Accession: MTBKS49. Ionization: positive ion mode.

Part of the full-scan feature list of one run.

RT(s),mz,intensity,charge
1095,380.836,1.2e2,-
1095,485.733,6.1e1,-
1095,297.871,5.1e1,-
1095,342.807,5.0e1,-
1095,399.744,4.5e1,-
1095,381.835,8.0e1,-
1095,377.837,6.4e1,-
1095,388.837,6.1e1,-
1096,300.870,8.4e1,-
1096,289.878,5.2e1,-
1096,253.854,7.3e1,-
1096,261.855,6.3e1,-
1096,486.731,5.2e1,-
1097,488.739,5.4e1,-
1097,145.928,4.5e1,-
1097,401.748,5.0e1,-
1097,490.744,4.5e1,-
1097,343.802,4.2e1,-
1098,403.744,5.6e1,-
1098,257.849,8.4e1,-
1098,402.753,5.2e1,-
1098,294.864,4.8e1,-
1099,147.935,6.7e1,-
1099,488.731,5.1e1,-
1100,382.836,1.3e2,-
1100,485.730,5.1e1,-
1100,493.736,4.6e1,-
1101,384.835,1.2e2,-
1101,261.862,6.0e1,-
1101,491.734,5.7e1,-
1101,341.807,4.9e1,-
1102,302.861,5.2e1,-
1102,255.851,5.2e1,-
1102,490.733,4.9e1,-
1102,343.809,4.5e1,-
1103,287.880,1.0e2,-
1103,385.836,9.0e1,-
1103,253.851,6.5e1,-
1104,259.851,1.0e2,-
1104,386.836,9.7e1,-
1104,381.835,8.7e1,-
1104,263.864,4.3e1,-
1105,383.836,1.2e2,-
1105,491.745,6.8e1,-
1105,490.742,6.4e1,-
1105,402.746,4.8e1,-
1105,342.806,5.3e1,-
1105,147.931,5.2e1,-
1105,125.967,4.7e1,-
1105,297.076,4.5e1,-
1106,485.733,5.8e1,-
1106,345.807,4.3e1,-
1106,118.942,4.2e1,-
1107,259.854,9.2e1,-
1107,487.735,5.3e1,-
1108,379.836,6.5e1,-
1108,255.855,4.8e1,-
1108,117.959,6.4e1,-
1110,341.811,6.5e1,-
1110,485.743,4.7e1,-
1110,377.839,4.6e1,-
1111,298.857,4.9e1,-
1111,487.740,6.9e1,-
1111,343.814,5.2e1,-
1111,304.856,4.2e1,-
1112,186.984,7.3e1,-
1112,377.834,5.4e1,-
1113,378.839,5.4e1,-
1114,486.739,4.2e1,-
1115,339.814,5.3e1,-
1116,182.971,1.8e2,-
1116,385.834,9.1e1,-
1116,297.078,6.4e1,-
1116,140.952,6.8e1,-
1117,377.839,4.8e1,-
1117,484.745,4.1e1,-
1118,341.811,6.7e1,-
1118,379.839,5.0e1,-
1118,490.735,4.2e1,-
1119,344.804,4.5e1,-
1119,185.984,4.5e1,-
1120,384.837,1.0e2,-
1120,297.082,5.9e1,-
1120,488.746,4.5e1,-
1121,345.810,4.6e1,-
1121,487.736,5.7e1,-
1121,388.836,4.6e1,-
1122,147.951,4.8e1,-
1123,489.737,5.4e1,-
1123,139.988,1.1e2,-
1126,339.811,5.6e1,-
1126,149.935,5.6e1,-
1128,386.838,6.4e1,-
1129,341.806,6.0e1,-
1129,381.840,4.6e1,-
1130,385.839,5.6e1,-
1130,297.077,6.8e1,-
1131,118.943,5.8e1,-
1131,223.066,4.2e1,-
1132,142.958,7.7e1,-
1132,491.746,4.3e1,-
1134,259.856,4.3e1,-
1134,147.940,7.2e1,-
1136,342.810,4.9e1,-
1137,343.812,4.9e1,-
1137,385.838,6.0e1,-
1137,386.831,5.1e1,-
1139,142.991,6.4e1,-
1139,341.808,4.9e1,-
1141,281.049,5.3e1,-
1141,345.811,4.9e1,-
1142,381.836,4.4e1,-
1143,159.964,5.1e1,-
1144,342.814,5.0e1,-
1145,297.080,7.5e1,1
1147,343.809,5.1e1,-
1147,342.807,4.8e1,-
1148,339.813,5.5e1,-
1148,149.933,4.2e1,-
1149,386.835,5.7e1,-
1150,341.812,5.2e1,-
1151,343.806,4.4e1,-
1153,144.963,4.4e1,-
1155,383.838,4.5e1,-
1158,386.836,5.6e1,-
1159,341.812,5.9e1,-
1160,147.941,8.0e1,-
1160,297.080,6.9e1,-
1161,342.812,4.3e1,-
1161,161.970,4.3e1,-
1161,144.961,4.2e1,-
1162,116.953,5.2e1,-
